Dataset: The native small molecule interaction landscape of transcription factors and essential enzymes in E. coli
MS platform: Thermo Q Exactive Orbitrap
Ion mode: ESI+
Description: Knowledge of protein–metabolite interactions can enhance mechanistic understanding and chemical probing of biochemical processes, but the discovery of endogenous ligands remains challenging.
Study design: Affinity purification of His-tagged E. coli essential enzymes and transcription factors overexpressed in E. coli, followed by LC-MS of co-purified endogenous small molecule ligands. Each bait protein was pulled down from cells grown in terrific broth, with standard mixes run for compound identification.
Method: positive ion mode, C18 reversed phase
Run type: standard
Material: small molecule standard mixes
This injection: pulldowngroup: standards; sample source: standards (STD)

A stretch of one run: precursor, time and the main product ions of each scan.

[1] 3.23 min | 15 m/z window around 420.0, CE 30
Mass                relative abundance
=======================================
57.071              35
71.086              79
81.034              6
82.053              6
85.102              40
86.105              6
91.055              6
95.061              7
107.049             23
115.055             6
127.148             15
137.059             8
149.023             78
150.027             8
153.054             6
170.060             100
171.063             12
177.055             7
202.086             18
240.103             10
286.108             17
400.928             6

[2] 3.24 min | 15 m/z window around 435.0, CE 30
Mass                relative abundance
=======================================
81.034              7
82.053              5
98.985              4
107.050             4
111.044             6
115.055             5
137.060             24
142.065             5
170.060             100
171.063             15
271.059             13
380.160             6
428.183             12
431.157             14
432.159             4

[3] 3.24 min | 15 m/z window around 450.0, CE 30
Mass                relative abundance
=======================================
170.060             5
271.060             100
272.063             19
447.092             18
448.095             4

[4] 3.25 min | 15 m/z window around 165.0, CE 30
Mass                relative abundance
=======================================
72.938              3
84.960              9
90.948              5
104.964             5
115.054             89
116.058             7
122.974             4
130.065             5
132.958             5
142.065             100
143.068             10

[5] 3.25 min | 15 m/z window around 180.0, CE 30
Mass                relative abundance
=======================================
51.941              10
61.011              16
72.938              10
79.022              18
90.948              11
102.948             8
119.951             9
130.065             43
132.959             14
134.956             22
141.057             13
142.065             9
146.060             11
150.951             37
152.967             25
159.013             13
163.977             9
168.962             20
170.060             100
173.006             12
177.956             8
179.034             26

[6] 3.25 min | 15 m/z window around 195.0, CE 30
Mass                relative abundance
=======================================
115.054             9
118.065             6
142.065             14
146.060             15
170.060             100
171.063             18
188.070             8

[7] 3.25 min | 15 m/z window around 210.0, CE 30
Mass                relative abundance
=======================================
51.941              36
55.055              31
57.071              35
61.011              57
72.938              50
81.070              36
90.948              46
95.050              58
105.033             35
105.070             31
134.956             36
141.000             100
150.951             72
152.967             42
157.010             44
158.027             62
158.060             33
177.956             35
192.961             41
196.957             46
202.964             83
203.016             70

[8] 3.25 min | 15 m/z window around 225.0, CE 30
Mass                relative abundance
=======================================
53.039              14
58.066              30
60.082              10
72.938              9
79.055              18
84.960              29
91.054              18
93.070              52
95.050              24
119.049             16
121.065             21
123.044             12
141.000             21
165.055             39
178.122             10
192.962             21
218.049             11
219.047             20
222.112             25
224.128             100
224.927             17
225.131             12

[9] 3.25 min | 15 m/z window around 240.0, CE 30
Mass                relative abundance
=======================================
51.941              8
55.935              4
57.071              8
58.066              11
72.938              8
84.960              7
89.060              8
90.948              6
100.112             18
130.159             10
142.159             100
143.162             10
180.984             4
184.206             15
186.221             39
186.928             5
208.883             13
218.011             4
218.868             7
224.927             6
226.893             27
236.879             4

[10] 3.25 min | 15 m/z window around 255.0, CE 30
Mass                relative abundance
=======================================
51.941              16
55.935              9
57.071              9
72.938              10
81.070              10
84.960              12
90.948              11
109.101             6
134.956             7
150.951             9
152.967             8
170.060             100
178.946             11
196.957             18
218.047             7
218.868             23
219.875             8
220.884             11
224.927             7
226.893             6
236.056             7
241.989             8

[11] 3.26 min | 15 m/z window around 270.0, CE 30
Mass                relative abundance
=======================================
51.941              12
55.935              7
57.071              8
69.071              7
71.086              7
121.065             8
130.065             11
142.065             7
143.073             15
154.065             22
170.060             100
171.064             14
218.048             7
218.868             24
226.894             7
230.073             8
236.878             9
241.049             12
244.028             9
261.042             6
262.038             13
269.045             9

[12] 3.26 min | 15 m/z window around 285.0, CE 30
Mass                relative abundance
=======================================
51.941              10
89.060              7
95.086              4
99.081              12
115.054             5
142.065             8
143.073             6
149.023             5
167.073             5
170.060             100
171.063             12
181.072             29
208.883             5
218.868             12
220.884             5
236.878             5
279.145             19
282.114             13
283.123             23
283.263             11
284.129             21
285.134             5

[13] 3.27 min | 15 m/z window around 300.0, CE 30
Mass                relative abundance
=======================================
51.941              15
84.960              7
130.065             17
132.044             12
142.066             8
143.073             10
144.044             8
149.023             8
154.065             9
170.060             100
171.064             13
182.059             8
208.884             7
218.869             23
219.872             10
226.894             14
236.879             14
254.888             12
268.904             10
269.044             7
271.124             9
299.117             20

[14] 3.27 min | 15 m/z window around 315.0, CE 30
Mass                relative abundance
=======================================
51.941              11
55.935              7
61.011              7
77.042              5
79.022              8
81.070              5
91.058              11
93.037              12
97.065              5
130.065             6
142.065             12
150.055             7
150.951             10
158.059             6
168.962             9
170.060             100
170.092             10
171.064             9
192.995             7
218.869             11
276.014             8
308.899             5

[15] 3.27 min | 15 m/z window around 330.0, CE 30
Mass                relative abundance
=======================================
51.941              15
72.081              18
75.027              14
89.060              18
93.037              56
98.984              46
130.065             15
167.073             21
168.080             34
170.060             97
171.063             18
182.064             14
182.096             52
269.108             20
283.122             100
284.126             19
325.291             22
327.111             14
328.119             37
328.235             14
329.128             28
330.128             17

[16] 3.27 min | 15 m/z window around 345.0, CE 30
Mass                relative abundance
=======================================
59.032              13
61.011              22
73.047              12
75.027              17
77.042              68
79.022              25
86.097              17
91.058              64
93.037              100
105.073             20
122.060             23
134.060             36
149.071             28
162.055             16
170.060             51
177.066             32
249.123             35
282.124             18
297.147             13
329.323             89
330.326             29
343.165             64

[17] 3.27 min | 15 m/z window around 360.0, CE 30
Mass                relative abundance
=======================================
51.941              10
58.066              14
95.086              11
99.081              32
105.069             9
109.065             10
115.054             10
170.060             100
171.064             12
184.564             10
227.770             10
296.983             12
314.995             30
320.141             10
342.989             50
347.975             17
354.989             11
356.116             13
356.968             20

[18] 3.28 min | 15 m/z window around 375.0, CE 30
Mass                relative abundance
=======================================
51.941              13
81.034              10
81.045              70
107.049             8
108.240             7
121.065             11
124.969             7
170.060             100
171.062             7
208.075             11
211.075             8
220.075             60
221.080             10
226.893             9
236.070             28
237.078             23
238.087             17
273.099             8
300.114             17
318.125             8
346.117             17
369.077             9

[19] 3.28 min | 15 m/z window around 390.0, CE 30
Mass                relative abundance
=======================================
51.941              6
57.071              8
71.086              6
81.034              8
81.071              7
107.049             9
111.044             6
121.065             100
122.068             9
137.060             30
149.023             49
167.034             8
170.060             58
211.075             7
278.117             6
279.127             8
338.138             16
367.997             11
380.161             9
384.144             16
385.148             6
390.193             7

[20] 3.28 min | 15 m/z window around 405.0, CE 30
Mass                relative abundance
=======================================
51.941              5
70.066              6
82.053              5
86.097              5
91.755              8
106.959             6
107.050             5
110.134             4
111.044             5
112.112             8
115.054             5
128.107             7
137.059             6
166.086             7
170.060             63
171.063             8
191.118             100
192.065             11
192.120             9
202.086             4
381.862             4
398.190             12

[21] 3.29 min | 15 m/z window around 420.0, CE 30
Mass                relative abundance
=======================================
57.071              44
58.961              9
71.086              90
82.053              13
85.102              56
95.061              38
111.045             9
127.148             17
134.060             15
149.023             98
152.070             35
170.060             100
171.064             11
193.097             33
202.087             26
214.098             13
254.108             22
344.961             13
370.167             11
413.221             53
414.223             17
419.199             25

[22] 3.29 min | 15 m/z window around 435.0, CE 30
Mass                relative abundance
=======================================
51.941              6
68.944              6
81.045              6
82.053              9
98.985              10
111.044             10
116.071             7
137.059             29
166.087             6
170.060             100
171.064             11
192.066             8
202.085             8
222.112             29
271.060             64
272.063             11
389.754             6
427.809             6
428.180             12
431.149             6
433.111             7
434.163             6

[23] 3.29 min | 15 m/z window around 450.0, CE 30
Mass                relative abundance
=======================================
271.060             100
272.063             17
447.092             19
448.095             4

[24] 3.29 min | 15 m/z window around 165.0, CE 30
Mass                relative abundance
=======================================
56.943              8
61.011              5
72.045              5
72.938              12
84.960              23
89.071              6
90.948              14
96.938              5
104.963             14
107.086             5
109.065             7
115.054             90
116.058             9
117.070             7
122.974             11
132.958             10
142.065             100
143.068             10
145.065             10
150.969             7
161.059             5
163.039             29

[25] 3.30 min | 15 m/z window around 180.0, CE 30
Mass                relative abundance
=======================================
51.941              24
61.011              38
67.936              16
72.938              25
79.022              45
90.948              27
102.948             20
119.951             27
125.961             16
130.065             51
132.959             36
134.956             53
150.951             100
152.966             63
159.013             33
163.977             29
168.961             57
169.045             17
170.060             50
173.006             33
177.956             22
179.033             34

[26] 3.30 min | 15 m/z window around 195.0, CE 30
Mass                relative abundance
=======================================
74.097              4
89.060              5
115.054             7
118.065             4
135.044             5
142.065             12
144.080             4
146.060             11
170.060             100
171.063             17
188.070             9
194.117             6

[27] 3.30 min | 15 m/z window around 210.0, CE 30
Mass                relative abundance
=======================================
51.941              34
57.071              35
61.011              46
72.938              43
81.070              36
90.948              52
95.050              52
95.086              33
105.034             34
134.956             51
141.000             100
150.951             71
152.967             36
157.011             50
158.027             65
163.977             35
168.962             35
178.946             32
192.962             43
196.956             59
202.964             93
203.016             64

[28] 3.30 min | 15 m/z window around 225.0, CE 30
Mass                relative abundance
=======================================
53.039              13
57.071              10
58.066              25
60.081              11
79.055              17
84.960              26
90.948              11
90.977              13
91.055              14
93.070              50
95.049              31
95.086              10
121.065             17
123.044             12
141.000             22
165.054             33
192.962             24
219.047             21
222.112             21
224.128             100
224.927             19
225.131             11

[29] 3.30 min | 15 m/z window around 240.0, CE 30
Mass                relative abundance
=======================================
51.941              15
55.935              10
57.071              17
58.066              30
72.938              17
81.070              16
84.960              15
89.060              22
90.948              12
100.112             12
142.159             100
143.162             11
184.206             20
186.221             41
208.883             24
218.868             19
220.884             12
224.898             11
224.926             14
226.893             76
235.169             11
236.878             17

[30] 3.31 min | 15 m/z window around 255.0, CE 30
Mass                relative abundance
=======================================
137.023             5
199.075             7
227.070             4
255.065             100

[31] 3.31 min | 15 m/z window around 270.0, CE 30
Mass                relative abundance
=======================================
51.941              37
57.071              28
61.011              28
69.070              21
71.086              20
81.070              15
95.086              20
109.101             16
121.065             21
170.060             100
203.107             21
208.883             21
209.891             16
218.868             94
219.873             39
220.883             18
226.893             16
230.073             29
236.878             29
241.049             26
262.038             15
269.044             23

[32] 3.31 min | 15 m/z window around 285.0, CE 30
Mass                relative abundance
=======================================
51.941              41
57.071              23
69.071              24
81.070              28
83.086              21
89.060              49
95.086              35
99.081              31
109.101             22
149.023             26
170.060             100
181.072             77
218.868             87
220.884             31
226.894             29
236.878             27
255.065             40
278.050             53
279.145             67
282.025             21
282.222             24
283.263             68

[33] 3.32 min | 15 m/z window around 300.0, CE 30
Mass                relative abundance
=======================================
51.941              5
149.023             4
170.060             7
174.091             4
208.882             3
218.869             11
220.884             4
226.893             8
236.879             4
237.054             3
250.893             3
253.066             5
254.888             5
255.065             21
256.069             4
268.904             5
281.062             11
297.159             11
298.076             25
299.072             100
300.075             19

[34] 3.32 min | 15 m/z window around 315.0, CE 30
Mass                relative abundance
=======================================
51.941              14
57.071              9
74.007              10
79.021              11
81.070              8
91.058              12
91.755              9
93.037              23
95.086              10
120.011             22
123.080             11
170.059             24
196.956             8
218.869             19
237.054             12
253.047             12
255.064             16
281.062             17
312.092             16
313.087             74
314.094             12
315.044             100

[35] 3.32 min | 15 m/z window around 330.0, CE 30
Mass                relative abundance
=======================================
75.027              12
89.060              19
93.037              50
98.985              31
107.086             13
147.149             12
167.073             17
170.060             17
182.097             57
218.868             16
298.999             14
299.051             13
308.901             14
313.055             30
314.060             14
315.044             100
316.046             14
325.293             21
326.995             12
328.992             14
329.060             35
330.128             12

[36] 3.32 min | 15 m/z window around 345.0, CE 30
Mass                relative abundance
=======================================
75.027              8
77.042              14
84.960              16
91.058              19
93.037              29
105.073             7
149.071             8
253.050             8
297.145             6
299.000             21
312.978             12
315.043             8
326.994             13
328.995             13
329.033             12
329.323             28
330.324             6
330.990             11
333.058             6
339.018             14
343.080             7
344.961             100

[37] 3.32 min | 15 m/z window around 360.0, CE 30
Mass                relative abundance
=======================================
234.968             5
253.049             24
254.053             6
280.989             6
288.980             6
299.000             78
300.003             13
311.000             49
312.003             11
312.978             51
313.979             8
325.998             5
326.995             100
327.998             18
328.996             24
329.998             7
330.990             68
331.992             13
353.993             5
354.989             97
355.993             21
358.986             8

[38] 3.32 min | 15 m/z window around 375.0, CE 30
Mass                relative abundance
=======================================
51.941              33
81.045              21
121.065             23
220.076             28
236.129             34
253.050             18
254.056             18
296.012             17
298.999             19
299.050             22
301.988             23
315.045             19
315.960             17
337.988             15
339.018             19
343.042             17
344.960             30
355.998             19
361.049             19
361.964             29
367.999             100
369.075             17

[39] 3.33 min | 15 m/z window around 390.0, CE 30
Mass                relative abundance
=======================================
51.941              44
121.065             40
149.023             65
170.060             15
237.054             12
253.050             21
254.057             23
255.063             15
299.000             42
301.988             20
311.972             25
312.978             19
337.987             36
338.139             12
351.966             12
352.005             20
354.992             26
355.997             34
367.998             100
369.001             34
371.992             50
372.996             12

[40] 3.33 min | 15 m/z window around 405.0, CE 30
Mass                relative abundance
=======================================
81.045              36
82.053              45
95.061              14
107.049             16
124.970             8
128.107             19
133.065             10
168.077             11
170.060             15
191.118             100
192.121             8
214.097             17
229.098             10
255.065             69
274.119             29
282.025             63
282.526             17
299.000             17
326.993             14
350.150             12
393.021             15
403.184             18

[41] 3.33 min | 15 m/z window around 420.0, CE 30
Mass                relative abundance
=======================================
57.071              38
58.961              10
71.086              89
84.960              9
85.102              53
95.061              10
127.148             14
149.023             100
150.027             10
152.070             19
153.055             11
170.060             9
193.097             11
202.086             24
254.110             9
326.994             11
344.961             41
345.964             12
346.959             17
393.021             13
413.221             15
419.200             15

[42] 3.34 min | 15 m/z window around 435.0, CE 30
Mass                relative abundance
=======================================
51.941              32
57.380              23
58.961              25
70.066              23
71.086              28
82.053              27
83.969              23
86.097              31
98.984              22
111.044             31
137.060             50
170.059             63
192.066             32
202.085             29
222.112             48
271.060             100
299.000             58
326.995             54
354.989             48
382.959             26
400.962             38
428.181             37

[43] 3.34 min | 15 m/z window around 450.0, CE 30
Mass                relative abundance
=======================================
271.060             100
272.063             17
447.092             19
448.095             4

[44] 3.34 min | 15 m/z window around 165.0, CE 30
Mass                relative abundance
=======================================
51.941              21
56.943              25
72.045              21
72.938              45
84.960              77
90.948              63
102.971             25
104.964             59
108.959             24
109.065             28
115.054             95
117.070             35
119.951             20
122.974             52
130.982             21
132.959             61
142.065             100
145.065             52
150.969             32
157.009             21
159.014             22
163.039             60

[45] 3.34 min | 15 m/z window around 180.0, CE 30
Mass                relative abundance
=======================================
51.941              28
61.011              33
67.935              15
72.938              24
79.022              41
90.948              27
102.948             16
105.034             17
119.951             27
125.961             16
130.065             39
132.959             38
134.956             59
150.951             100
152.966             61
159.013             32
163.977             30
168.961             50
169.046             20
173.006             27
177.956             21
179.033             28

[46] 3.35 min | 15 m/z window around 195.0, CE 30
Mass                relative abundance
=======================================
58.066              7
74.097              17
84.960              9
89.060              15
90.948              6
95.086              6
115.054             9
132.959             7
135.044             15
142.065             12
144.081             10
146.060             11
163.977             6
169.046             6
170.060             100
171.063             17
173.005             9
177.956             8
183.061             7
187.022             9
188.070             9
194.117             24

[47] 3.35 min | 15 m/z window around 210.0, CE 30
Mass                relative abundance
=======================================
51.941              39
57.071              40
61.011              47
69.071              36
72.938              46
90.948              47
93.070              29
95.050              61
134.956             45
141.000             98
150.951             80
157.010             45
158.027             65
168.961             36
177.956             42
179.000             30
186.969             39
192.960             35
196.957             42
199.045             100
202.963             74
203.017             53

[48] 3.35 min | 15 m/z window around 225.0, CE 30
Mass                relative abundance
=======================================
53.039              18
58.066              29
69.070              11
79.055              20
84.960              30
90.977              14
91.054              16
93.070              58
95.050              40
95.086              12
119.049             17
121.065             24
123.044             14
123.080             10
141.000             29
165.055             39
192.962             24
219.047             23
222.112             20
224.128             100
224.927             24
225.130             15

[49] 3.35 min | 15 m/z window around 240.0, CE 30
Mass                relative abundance
=======================================
51.941              4
57.071              6
58.066              100
59.069              4
67.055              4
72.938              4
81.070              22
84.081              7
84.960              3
89.060              5
90.948              3
95.086              4
123.117             24
140.143             6
142.159             13
186.222             5
208.883             7
218.868             5
224.927             4
226.894             20
235.169             3
236.878             4

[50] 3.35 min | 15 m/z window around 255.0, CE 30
Mass                relative abundance
=======================================
137.023             5
199.075             8
227.070             3
255.065             100

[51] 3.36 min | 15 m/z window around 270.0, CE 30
Mass                relative abundance
=======================================
51.941              46
55.935              16
57.071              32
67.936              18
69.070              18
71.086              27
72.938              20
81.070              17
95.086              19
109.101             22
121.029             16
121.065             31
170.060             33
208.883             22
218.868             100
219.873             28
220.884             15
230.073             23
236.878             38
241.048             15
264.912             15
269.044             21

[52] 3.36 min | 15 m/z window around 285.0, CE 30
Mass                relative abundance
=======================================
51.941              47
57.071              35
69.071              39
81.070              44
89.060              45
95.086              47
99.081              46
102.948             33
109.101             46
170.060             43
181.072             100
208.884             31
218.868             96
220.884             41
226.893             36
236.878             34
271.066             30
278.051             40
279.144             90
282.221             28
283.145             48
283.263             90

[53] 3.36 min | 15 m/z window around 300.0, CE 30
Mass                relative abundance
=======================================
51.941              5
95.085              3
149.023             4
208.883             5
218.868             12
219.874             5
220.885             3
226.893             10
236.877             7
237.055             4
253.066             5
254.888             7
255.065             18
256.068             5
268.905             8
276.873             4
280.065             4
281.062             14
297.160             3
298.076             22
299.072             100
300.076             16

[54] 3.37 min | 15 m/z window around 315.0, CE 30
Mass                relative abundance
=======================================
51.941              32
67.055              25
72.938              27
77.042              33
79.022              23
83.086              24
84.960              20
90.948              21
91.058              41
93.037              51
95.086              21
97.065              28
97.102              20
107.086             20
109.102             26
170.060             21
218.868             46
255.065             36
308.899             20
312.091             25
313.087             100
315.045             68

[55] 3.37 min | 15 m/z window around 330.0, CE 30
Mass                relative abundance
=======================================
51.941              18
75.027              33
81.071              17
89.060              37
90.948              22
93.037              100
95.049              20
97.065              25
98.984              67
123.081             17
133.086             24
147.149             15
150.951             17
167.073             24
182.096             77
183.101             18
208.883             20
218.869             40
313.058             21
315.045             46
325.292             30
328.237             30

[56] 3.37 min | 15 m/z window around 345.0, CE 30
Mass                relative abundance
=======================================
58.066              91
61.011              15
75.027              15
77.042              43
79.021              13
81.070              22
84.960              11
91.058              49
93.037              59
105.073             12
123.117             21
282.123             13
297.146             12
299.000             20
312.979             12
329.323             68
330.327             16
339.017             12
342.263             100
343.078             21
343.266             20
344.961             95

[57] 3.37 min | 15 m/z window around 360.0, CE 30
Mass                relative abundance
=======================================
51.941              6
83.086              6
240.048             7
241.054             8
253.049             31
280.990             7
299.000             77
300.003             12
311.000             54
312.003             12
312.979             56
313.983             10
325.999             6
326.995             90
327.996             16
328.996             28
330.990             64
331.993             16
342.990             9
354.990             100
355.994             20
358.985             10

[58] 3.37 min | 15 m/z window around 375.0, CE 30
Mass                relative abundance
=======================================
51.941              24
81.045              100
91.058              15
95.086              19
97.065              14
121.028             15
121.065             20
123.081             16
220.075             71
221.079             23
226.892             19
236.071             29
237.078             17
238.085             24
253.051             15
268.007             14
300.112             23
301.116             18
344.960             26
361.962             19
367.999             17
369.074             18

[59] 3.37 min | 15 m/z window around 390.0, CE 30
Mass                relative abundance
=======================================
51.941              12
71.086              10
81.034              17
107.049             13
114.091             10
121.065             16
147.044             9
149.023             52
167.034             11
178.085             11
186.092             25
210.092             19
211.075             16
238.086             12
250.122             16
278.117             27
279.126             16
337.989             9
338.138             100
367.998             24
380.160             17
390.132             13

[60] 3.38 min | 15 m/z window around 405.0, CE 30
Mass                relative abundance
=======================================
51.941              12
62.024              9
71.086              9
81.045              23
82.053              32
91.761              16
107.049             16
113.060             9
128.107             13
168.077             9
191.118             100
214.097             10
241.056             12
242.060             9
255.063             11
274.118             21
339.142             25
369.447             9
387.150             12
398.189             99
399.192             10
403.185             10

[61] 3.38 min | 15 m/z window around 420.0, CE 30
Mass                relative abundance
=======================================
51.941              8
57.071              42
58.961              9
63.578              6
67.084              6
69.240              6
71.086              100
72.089              8
81.071              6
85.102              56
91.754              10
97.065              8
111.045             8
127.148             18
149.023             95
177.053             8
202.086             13
211.537             6
275.164             10
293.175             10
326.995             9
338.894             6

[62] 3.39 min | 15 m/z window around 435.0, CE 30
Mass                relative abundance
=======================================
58.961              40
74.036              26
81.034              43
81.046              33
84.081              30
85.029              28
90.948              26
91.055              31
98.985              29
111.044             39
127.035             26
137.059             71
192.065             60
202.085             27
222.114             46
226.893             32
255.063             31
256.962             25
271.060             100
340.009             32
389.284             27
429.211             26

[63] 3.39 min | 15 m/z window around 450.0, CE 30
Mass                relative abundance
=======================================
271.060             100
272.063             16
447.092             18
448.096             4
